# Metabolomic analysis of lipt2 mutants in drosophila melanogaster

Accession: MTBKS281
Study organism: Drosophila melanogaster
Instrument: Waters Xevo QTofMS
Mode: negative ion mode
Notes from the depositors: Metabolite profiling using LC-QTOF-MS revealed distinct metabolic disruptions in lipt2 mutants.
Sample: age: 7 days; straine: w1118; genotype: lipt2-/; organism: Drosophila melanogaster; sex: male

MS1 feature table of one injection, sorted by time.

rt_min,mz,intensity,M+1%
2.70,217.048,2.7e1,-
2.70,185.020,1.8e1,-
2.70,154.929,1.3e1,-
2.70,174.111,7.1e0,-
2.71,119.033,1.4e1,-
2.73,208.981,1.9e1,-
2.73,118.972,3.7e0,-
2.73,97.830,2.0e0,-
2.74,202.097,2.7e1,-
2.74,157.995,1.1e1,-
2.74,210.982,6.1e0,-
2.75,202.092,2.6e1,-
2.75,110.901,2.4e1,-
2.76,74.940,2.0e1,-
2.76,170.828,9.1e0,-
2.76,168.841,9.1e0,-
2.77,134.898,1.3e1,-
2.77,174.824,1.0e1,-
2.77,120.923,6.3e0,-
2.77,195.612,2.0e0,-
2.78,268.980,1.9e1,-
2.78,168.907,3.0e0,-
2.80,110.898,2.2e1,-
2.80,105.016,2.0e0,-
2.81,158.992,1.6e1,-
2.82,168.837,1.3e1,-
2.82,112.989,9.1e0,-
2.82,71.014,3.0e0,-
2.83,116.972,1.5e1,-
2.83,168.915,3.0e0,-
2.84,201.100,5.1e0,-
2.84,87.007,5.1e0,-
2.85,78.957,7.1e0,-
2.87,126.999,2.7e1,-
2.87,173.004,2.6e1,-
2.87,181.070,1.0e1,-
2.87,142.017,9.1e0,-
2.88,116.924,6.1e0,-
2.88,60.020,5.1e0,-
2.88,120.039,2.0e0,-
